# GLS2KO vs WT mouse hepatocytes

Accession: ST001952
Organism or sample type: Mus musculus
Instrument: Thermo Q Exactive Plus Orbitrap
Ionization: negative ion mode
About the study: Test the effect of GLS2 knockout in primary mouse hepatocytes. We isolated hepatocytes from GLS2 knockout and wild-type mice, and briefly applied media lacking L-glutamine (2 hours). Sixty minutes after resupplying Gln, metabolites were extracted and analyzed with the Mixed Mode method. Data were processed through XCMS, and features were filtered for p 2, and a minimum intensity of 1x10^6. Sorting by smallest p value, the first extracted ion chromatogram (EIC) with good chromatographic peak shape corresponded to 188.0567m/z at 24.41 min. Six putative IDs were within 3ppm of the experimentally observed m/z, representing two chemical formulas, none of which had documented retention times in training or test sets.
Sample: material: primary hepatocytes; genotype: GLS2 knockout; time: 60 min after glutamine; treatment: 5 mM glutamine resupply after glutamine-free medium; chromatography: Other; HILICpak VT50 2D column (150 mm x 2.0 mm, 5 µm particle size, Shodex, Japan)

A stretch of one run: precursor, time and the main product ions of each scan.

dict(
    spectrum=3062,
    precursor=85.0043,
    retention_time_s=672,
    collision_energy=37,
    mz=np.array([57.9933, 72.9588, 85.0044]),
    intensity=np.array([8, 1, 100])
)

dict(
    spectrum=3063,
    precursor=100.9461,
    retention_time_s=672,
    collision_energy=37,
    mz=np.array([57.0344, 84.9512, 100.9462]),
    intensity=np.array([1, 4, 100])
)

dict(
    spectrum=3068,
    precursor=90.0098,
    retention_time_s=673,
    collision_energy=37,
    mz=np.array([68.9723, 81.2386, 90.0097]),
    intensity=np.array([11, 11, 100])
)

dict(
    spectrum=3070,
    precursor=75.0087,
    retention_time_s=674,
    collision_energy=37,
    mz=np.array([72.9932, 75.0088]),
    intensity=np.array([6, 100])
)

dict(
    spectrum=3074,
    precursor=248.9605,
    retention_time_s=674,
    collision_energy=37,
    mz=np.array([98.9489, 112.9855, 126.9049]),
    intensity=np.array([100, 4, 11])
)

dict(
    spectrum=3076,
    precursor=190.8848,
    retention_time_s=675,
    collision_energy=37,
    mz=np.array([71.0465, 138.1678, 174.8890, 190.8848]),
    intensity=np.array([4, 4, 40, 100])
)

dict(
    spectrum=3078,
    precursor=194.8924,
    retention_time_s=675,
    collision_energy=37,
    mz=np.array([75.0087, 126.9051, 194.8922]),
    intensity=np.array([5, 100, 3])
)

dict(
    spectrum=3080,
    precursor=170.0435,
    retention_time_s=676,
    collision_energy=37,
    mz=np.array([53.0781, 56.9799, 87.0813, 92.0397, 102.0562, 118.1401, 167.9733, 170.0465]),
    intensity=np.array([5, 4, 4, 4, 100, 4, 4, 8])
)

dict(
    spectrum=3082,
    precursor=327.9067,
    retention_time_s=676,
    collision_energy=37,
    mz=np.array([126.9050]),
    intensity=np.array([100])
)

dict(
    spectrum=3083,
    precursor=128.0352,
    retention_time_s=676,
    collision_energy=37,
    mz=np.array([56.3464, 69.6132, 71.8529, 71.8563, 73.7433, 97.3812, 128.0353]),
    intensity=np.array([6, 8, 11, 8, 6, 7, 100])
)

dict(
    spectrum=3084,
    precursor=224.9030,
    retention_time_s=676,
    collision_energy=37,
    mz=np.array([126.9050]),
    intensity=np.array([100])
)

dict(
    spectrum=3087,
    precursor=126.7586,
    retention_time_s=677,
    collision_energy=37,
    mz=np.array([126.9050]),
    intensity=np.array([100])
)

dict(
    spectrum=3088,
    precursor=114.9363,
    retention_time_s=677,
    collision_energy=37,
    mz=np.array([73.0403, 78.2125, 114.9363]),
    intensity=np.array([2, 2, 100])
)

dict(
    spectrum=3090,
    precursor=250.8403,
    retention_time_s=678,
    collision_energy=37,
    mz=np.array([100.9461, 126.9051, 250.8405]),
    intensity=np.array([100, 14, 20])
)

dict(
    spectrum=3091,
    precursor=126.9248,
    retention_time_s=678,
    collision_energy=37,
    mz=np.array([126.9050, 127.0513]),
    intensity=np.array([100, 1])
)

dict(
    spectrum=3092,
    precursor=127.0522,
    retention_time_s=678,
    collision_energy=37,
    mz=np.array([126.9050, 127.0513]),
    intensity=np.array([100, 1])
)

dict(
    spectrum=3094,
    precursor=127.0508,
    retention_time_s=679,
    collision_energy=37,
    mz=np.array([126.9050, 127.0482]),
    intensity=np.array([100, 1])
)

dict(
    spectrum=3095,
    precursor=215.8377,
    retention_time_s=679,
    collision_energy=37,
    mz=np.array([126.9051, 132.1361, 215.8377]),
    intensity=np.array([53, 2, 100])
)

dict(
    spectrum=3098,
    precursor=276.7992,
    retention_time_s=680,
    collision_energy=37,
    mz=np.array([126.9051, 276.7994]),
    intensity=np.array([100, 81])
)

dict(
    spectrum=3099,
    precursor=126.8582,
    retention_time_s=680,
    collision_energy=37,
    mz=np.array([126.9051, 127.0514]),
    intensity=np.array([100, 1])
)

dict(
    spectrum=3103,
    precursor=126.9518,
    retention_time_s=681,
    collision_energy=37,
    mz=np.array([126.9051, 127.0485]),
    intensity=np.array([100, 1])
)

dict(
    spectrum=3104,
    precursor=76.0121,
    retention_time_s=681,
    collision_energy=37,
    mz=np.array([53.3530, 61.9211, 72.4932, 76.0121]),
    intensity=np.array([10, 10, 10, 100])
)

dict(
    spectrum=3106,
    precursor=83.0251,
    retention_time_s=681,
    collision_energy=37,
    mz=np.array([56.5286, 74.6182, 75.5973, 83.0251]),
    intensity=np.array([2, 2, 2, 100])
)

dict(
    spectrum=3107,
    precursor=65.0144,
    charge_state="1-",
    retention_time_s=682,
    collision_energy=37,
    mz=np.array([64.0066, 64.9598, 65.0144, 65.0677]),
    intensity=np.array([5, 1, 100, 1])
)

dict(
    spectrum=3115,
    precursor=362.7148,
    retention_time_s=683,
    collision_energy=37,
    mz=np.array([51.0758, 71.0446, 98.9694, 126.9051, 362.7144]),
    intensity=np.array([4, 27, 4, 64, 100])
)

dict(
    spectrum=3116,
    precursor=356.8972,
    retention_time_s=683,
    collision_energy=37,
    mz=np.array([68.5464, 69.6079, 80.6261, 87.1206, 126.9052, 196.3956, 243.4994]),
    intensity=np.array([4, 3, 3, 3, 100, 4, 3])
)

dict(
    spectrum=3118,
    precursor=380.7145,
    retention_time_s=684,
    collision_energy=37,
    mz=np.array([126.9052, 380.7150]),
    intensity=np.array([100, 12])
)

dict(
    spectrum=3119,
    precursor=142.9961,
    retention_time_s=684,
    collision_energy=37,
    mz=np.array([59.0137, 75.0089, 116.0257]),
    intensity=np.array([8, 100, 13])
)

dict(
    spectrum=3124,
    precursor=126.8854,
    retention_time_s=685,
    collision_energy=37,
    mz=np.array([126.9049, 127.0492]),
    intensity=np.array([100, 1])
)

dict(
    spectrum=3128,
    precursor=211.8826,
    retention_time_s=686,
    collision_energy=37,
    mz=np.array([74.2460, 74.8128, 126.9052, 211.8840]),
    intensity=np.array([3, 3, 100, 13])
)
